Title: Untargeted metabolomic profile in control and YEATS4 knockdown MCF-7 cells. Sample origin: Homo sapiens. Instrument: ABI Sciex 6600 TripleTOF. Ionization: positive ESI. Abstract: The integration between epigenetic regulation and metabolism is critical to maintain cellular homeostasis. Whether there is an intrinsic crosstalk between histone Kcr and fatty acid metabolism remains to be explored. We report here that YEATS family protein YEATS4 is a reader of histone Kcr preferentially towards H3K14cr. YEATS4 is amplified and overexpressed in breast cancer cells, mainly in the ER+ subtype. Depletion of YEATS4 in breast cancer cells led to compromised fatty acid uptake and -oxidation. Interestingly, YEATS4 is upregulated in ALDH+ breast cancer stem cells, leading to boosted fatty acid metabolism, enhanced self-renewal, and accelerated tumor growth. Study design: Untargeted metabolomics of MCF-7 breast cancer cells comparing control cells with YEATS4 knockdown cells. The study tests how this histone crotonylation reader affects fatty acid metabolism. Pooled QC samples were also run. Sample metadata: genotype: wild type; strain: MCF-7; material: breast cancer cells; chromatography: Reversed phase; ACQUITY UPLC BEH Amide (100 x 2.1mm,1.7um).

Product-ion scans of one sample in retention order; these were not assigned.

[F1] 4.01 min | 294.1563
53.0672	11
59.0372	11
62.9295	11
68.0093	11
84.0470	34
98.9776	56
120.0828	100
123.9982	11
126.1120	11
130.0548	34
131.0584	11
136.9226	11
137.1644	11
140.0416	11
143.9553	11
147.0149	22
148.8713	11
156.0339	11
158.0327	22
163.0290	11
164.0426	11
170.0602	11
170.9723	11
173.0163	22
173.9640	11
176.0500	11
177.1631	11
186.0141	11
189.0723	11
192.1944	11
192.9979	11
193.8168	11
199.2029	10
200.9582	10
204.0420	34
238.8376	11

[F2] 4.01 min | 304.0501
66.0224	33
67.0058	33
69.0342	33
72.0844	67
79.9005	33
85.0342	67
101.0860	67
104.9687	33
111.1240	33
120.0551	33
121.0117	33
126.0347	33
130.0580	33
133.0821	33
135.0543	33
136.0442	33
139.1782	33
142.0411	33
142.1835	33
142.9235	33
156.0163	67
157.0203	33
159.1016	33
169.8165	33
174.8735	33
176.0071	33
178.0190	33
187.0256	33
194.0204	67
194.7885	33
198.9570	33
200.0587	33
204.0340	67
216.0415	33
217.9918	33
244.0501	100

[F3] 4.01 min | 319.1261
43.9592	50
77.9305	50
78.9474	50
86.1080	50
98.9762	50
107.0000	50
110.0466	100
120.0813	50
122.0249	50
128.0336	50
134.1005	50
138.0497	50
149.0960	50
154.0390	100
160.0763	50
167.0224	50
167.9391	50
170.0162	100
170.2013	50
172.9516	100
178.0715	50
185.1258	50
187.0756	50
188.0553	100
188.1883	50
196.9382	50
202.1234	50
205.8528	50
214.9667	50
215.0965	50
216.0704	50
222.1719	50
225.9839	50
229.1193	100
229.2533	50
257.1213	100

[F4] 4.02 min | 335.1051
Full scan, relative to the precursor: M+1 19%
56.9673	4
97.9930	10
126.0268	32
147.0132	5
170.0181	100
174.0271	5
176.0444	4
186.0333	5
188.0360	5
204.0400	22
335.1076	4

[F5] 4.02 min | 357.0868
69.0377	9
70.9802	9
75.0301	9
105.9588	9
123.9779	9
126.0315	9
135.8312	9
145.9994	9
151.9738	9
168.9733	9
170.0162	64
171.0311	9
177.0397	9
184.9538	9
188.0399	9
192.0035	18
193.9930	9
194.1085	9
196.9205	9
204.0440	9
209.9745	9
221.0380	18
224.0023	9
225.9839	9
228.0123	9
240.2297	9
244.0369	26
256.9658	18
257.9738	18
260.0161	9
262.7746	9
265.0279	9
298.0312	18
313.0992	18
339.0657	18
357.0904	100

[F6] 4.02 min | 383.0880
41.9568	40
151.0415	20
158.9474	20
162.1116	40
170.0107	20
170.9631	20
171.1818	20
173.9158	20
175.8580	20
178.9522	20
181.9027	20
192.0035	40
192.9589	20
193.9030	20
195.0809	40
197.1711	20
198.0087	20
200.9144	20
203.1317	20
210.0132	40
216.8293	20
218.1453	20
222.7840	20
223.8951	20
229.0023	40
250.9859	40
252.0089	40
257.1934	40
267.0382	60
270.0575	60
321.0469	40
323.1024	60
324.0428	40
339.0580	100
342.0482	60
365.0804	40

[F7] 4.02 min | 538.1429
141.0830	23
147.0763	34
163.1941	11
166.0956	23
167.9172	11
175.2007	11
177.9815	11
178.8525	11
189.0936	11
195.0279	11
202.0215	11
239.1027	11
240.1926	11
243.1749	11
250.8079	11
252.9938	11
256.9523	11
258.1409	11
264.2369	11
266.9739	11
268.9708	11
270.0136	11
281.0660	100
282.0706	34
283.0628	73
323.3778	23
338.9674	23
343.0314	23
410.3755	23
416.0520	23
417.0530	57
447.0847	23
479.1105	23
502.0532	23
505.1345	23
513.7051	23

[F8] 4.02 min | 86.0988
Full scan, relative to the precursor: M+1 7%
40.0651	5
40.9201	6
41.0397	100
42.0342	6
43.0563	66
43.9219	5
44.0524	69
45.9806	5
49.0442	5
49.9231	5
53.0150	13
53.9978	5
56.0482	6
57.0554	6
58.9941	5
59.9946	5
60.9794	5
61.9268	5
64.9262	5
67.0588	5
68.9968	5
70.0691	6
72.9917	5
74.0001	5
76.0733	5
78.0745	5
82.9516	5

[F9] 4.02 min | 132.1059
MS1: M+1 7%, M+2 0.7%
41.0397	30
43.0554	50
44.0505	100
86.0989	28

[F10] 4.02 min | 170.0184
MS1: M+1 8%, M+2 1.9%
41.0388	6
43.0545	6
44.0515	6
56.0524	4
56.9652	23
57.0692	4
59.0632	4
68.0487	4
69.0704	4
70.0679	6
79.9834	4
81.9982	4
83.0617	6
86.0989	43
93.0609	6
95.0617	4
97.0036	4
97.9930	100
100.9928	4
110.0761	4
115.0560	4
124.0937	4
126.0252	4
142.0696	4

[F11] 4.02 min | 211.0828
56.9663	38
71.9532	5
81.9995	10
82.9848	5
97.9930	100
100.9942	11
108.0172	8
122.0327	5
124.0483	5
126.0252	23
128.9895	6
170.0162	11

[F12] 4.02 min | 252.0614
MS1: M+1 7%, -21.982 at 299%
56.9663	100
81.9995	16
82.9823	8
83.9774	12
84.9630	16
96.9842	8
97.9930	76
99.0602	16
100.1190	8
100.9928	20
108.0128	45
111.0144	8
113.9866	12
122.0311	16
124.0467	99
125.0348	8
126.0252	70
128.9911	16
138.1009	12
140.0433	31
142.0596	27
151.0933	12
152.0432	16
153.0742	8
154.0216	8
155.1241	8
166.1337	8
170.0565	82
179.0875	8
188.0649	12
211.9320	8
234.1650	8

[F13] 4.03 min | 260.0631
56.9663	4
98.9776	100
126.0299	4
170.0126	5
252.1763	4

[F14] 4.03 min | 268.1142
59.0524	5
71.0122	5
98.9776	12
119.0379	5
136.0655	100
159.0945	5
177.0135	5
223.9813	7
251.9844	5

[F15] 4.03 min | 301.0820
56.9641	12
81.9995	6
82.9810	5
86.0950	6
97.9916	35
124.0467	7
126.0268	52
140.0466	5
152.0414	5
153.0273	16
170.0181	100

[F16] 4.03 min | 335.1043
56.9673	11
67.9815	25
86.0989	5
97.9944	13
126.0252	27
145.0009	5
147.0183	14
160.0479	10
160.9969	5
170.0199	100
172.0139	7
174.0289	7
176.0425	22
186.0314	13
188.0322	5
190.0243	7
204.0420	87
214.9625	5
222.0588	7
317.1306	7

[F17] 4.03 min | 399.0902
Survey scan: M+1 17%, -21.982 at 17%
70.0667	18
86.0963	9
126.0205	18
136.0655	27
167.9755	9
169.1359	18
170.0217	36
172.9497	27
175.8580	9
176.0407	9
183.1520	9
186.0218	9
187.0852	9
188.0264	9
189.1206	9
190.0088	9
197.1257	9
200.9264	9
202.9674	9
204.0420	27
207.0219	9
211.1430	18
222.0546	18
225.9733	18
250.1050	18
256.9748	36
268.0266	36
270.0413	36
280.9718	18
286.0356	100
298.0021	18
339.0528	27
340.0472	27
341.1573	18
358.0683	27
381.0844	27

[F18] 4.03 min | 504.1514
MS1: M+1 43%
58.9984	67
111.9507	33
120.8448	33
150.0620	67
159.1530	33
183.9955	67
187.1621	33
232.2099	33
240.1382	33
256.0182	33
268.0220	33
268.1831	67
270.0459	67
279.0927	33
280.9765	33
283.0865	33
286.0380	100
290.8330	33
323.8329	33
339.0269	33
340.0498	67
344.0161	33
348.6610	33
357.1143	67
358.0790	33
362.0310	33
373.1400	67
381.0679	67
382.0562	33
384.1578	33
391.0694	33
399.1256	67
413.1046	67
445.0752	67
463.1210	67
486.1406	100

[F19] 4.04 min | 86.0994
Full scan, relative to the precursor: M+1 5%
41.0397	100
43.0554	44
44.0524	56

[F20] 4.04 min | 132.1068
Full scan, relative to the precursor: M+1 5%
41.0397	33
43.0554	62
44.0506	100
86.0989	33

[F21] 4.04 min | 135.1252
43.0517	33
44.0496	84
45.0561	65
46.0750	100
86.0989	45
89.1177	65

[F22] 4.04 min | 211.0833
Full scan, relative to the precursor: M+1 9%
45.0580	6
56.9663	100
57.0692	6
68.9653	6
81.0048	6
82.0033	12
82.9810	6
83.9762	9
84.9591	6
89.1204	9
95.0179	6
97.9930	49
100.9985	12
108.0157	19
109.9936	6
112.9254	6
122.0342	9
124.0452	23
126.0268	12
140.0433	19
140.9195	6
152.0449	6
154.0618	6
170.0529	9

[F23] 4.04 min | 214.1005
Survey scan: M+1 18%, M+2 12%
41.0379	15
42.9420	13
44.0515	45
46.0578	13
47.9832	13
56.9663	30
69.0715	30
78.8925	15
81.0035	30
83.0002	100
84.0831	15
86.0976	75
88.9559	15
95.9724	15
97.0687	30
97.9889	15
101.0098	60
107.0582	15
107.8668	15
108.0172	30
109.9848	15
111.0100	60
113.0120	30
124.1016	45
126.0473	30
127.0639	15
135.0674	15
137.0378	15
155.8023	15
168.0903	45
170.0254	15
172.0472	30
179.0594	15
194.0811	15
196.0813	15
214.1022	15

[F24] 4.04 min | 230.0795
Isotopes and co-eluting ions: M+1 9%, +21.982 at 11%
56.9652	19
98.9777	100
124.0468	4
153.0273	10
170.0566	5

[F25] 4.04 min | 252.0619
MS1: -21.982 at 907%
56.9652	100
67.9838	4
72.9593	9
81.9982	5
82.9798	5
83.9800	4
84.9630	4
96.9967	5
97.9944	8
98.9791	19
100.9900	4
108.0128	18
122.0311	12
124.0452	38
125.0270	4
126.0284	10
140.0433	31
142.0579	11
152.0449	7
155.1277	7
170.0547	55

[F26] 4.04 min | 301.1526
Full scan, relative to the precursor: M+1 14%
56.9663	17
72.9617	12
84.9604	6
86.0976	25
97.9916	11
124.0452	24
126.0252	17
140.0400	9
142.0579	5
152.0432	7
153.0273	38
170.0547	100
171.0403	5
188.0630	10

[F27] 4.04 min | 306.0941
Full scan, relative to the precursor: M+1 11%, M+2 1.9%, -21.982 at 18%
174.0457	100

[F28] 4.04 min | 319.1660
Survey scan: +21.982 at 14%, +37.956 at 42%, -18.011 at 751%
170.0529	11
174.0457	100
188.0592	4
301.1497	6

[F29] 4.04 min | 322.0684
86.0989	39
132.1127	7
170.0511	33
179.0613	7
190.0204	100
204.0461	7
217.0405	7
254.0097	7
285.1736	7
301.1449	7

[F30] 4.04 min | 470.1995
86.1002	1
190.0263	1
199.0027	1
228.0294	2
250.0362	1
256.0318	2
321.0394	1
322.0752	1
323.1076	1
324.9417	1
328.0397	1
333.0989	1
335.1489	1
338.1400	1
339.1072	2
341.1107	1
348.1234	1
350.0770	1
353.0969	1
357.1170	7
358.8401	1
362.0980	1
367.1619	1
369.0818	1
369.7192	1
370.0760	1
375.1136	1
391.0973	1
395.6519	1
411.1305	2
413.6591	2
416.3503	1
416.9010	1
418.0324	1
452.1538	2
470.2009	100
